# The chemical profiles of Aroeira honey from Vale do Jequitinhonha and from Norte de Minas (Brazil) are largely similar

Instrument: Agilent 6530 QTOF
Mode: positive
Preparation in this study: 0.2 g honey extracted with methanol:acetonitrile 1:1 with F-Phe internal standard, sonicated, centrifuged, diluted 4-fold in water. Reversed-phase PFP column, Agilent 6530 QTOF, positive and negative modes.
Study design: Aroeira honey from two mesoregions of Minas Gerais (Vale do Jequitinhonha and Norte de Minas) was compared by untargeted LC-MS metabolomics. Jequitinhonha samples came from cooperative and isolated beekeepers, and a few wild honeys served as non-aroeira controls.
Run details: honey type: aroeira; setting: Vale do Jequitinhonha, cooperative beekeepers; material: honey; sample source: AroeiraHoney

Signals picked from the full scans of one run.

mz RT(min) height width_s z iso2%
269.072 11.42 9.6e2 3 - -
255.116 11.43 3.0e3 7 - -
177.993 11.43 2.5e3 4 - -
232.066 11.43 2.5e3 5 - -
297.240 11.43 2.1e3 63 - -
483.170 11.43 2.0e3 6 - -
331.107 11.43 2.0e3 5 - -
414.267 11.43 1.9e3 7 - -
348.087 11.43 1.5e3 22 - -
425.170 11.43 1.5e3 7 - -
369.104 11.43 1.5e3 5 - -
359.172 11.43 1.4e3 3 - -
136.111 11.43 1.4e3 37 - -
393.152 11.43 1.2e3 4 - -
311.082 11.43 9.8e2 4 - -
223.094 11.43 9.7e2 9 - -
432.153 11.43 9.6e2 3 - -
331.103 11.44 2.9e3 4 - -
136.074 11.44 1.8e3 4 - -
273.092 11.44 1.3e3 6 - -
295.110 11.44 1.3e3 9 - -
109.069 11.44 1.2e3 3 - -
488.272 11.44 1.1e3 5 - -
165.055 11.44 1.1e3 26 - -
126.967 11.44 1.0e3 12 - -
450.210 11.44 1.0e3 15 - -
305.153 11.44 1.0e3 10 - -
309.125 11.45 2.4e3 4 - -
255.119 11.45 1.9e3 8 - -
128.953 11.45 1.1e3 4 - -
247.128 11.45 1.0e3 4 - -
401.155 11.45 1.0e3 5 - -
408.157 11.45 1.0e3 4 - -
271.110 11.45 9.7e2 5 - -
174.091 11.46 1.8e3 4 - -
237.107 11.46 1.3e3 6 - -
352.096 11.46 1.2e3 10 - -
132.079 11.46 1.0e3 18 - -
387.129 11.46 1.5e3 4 - -
383.198 11.46 1.4e3 5 - -
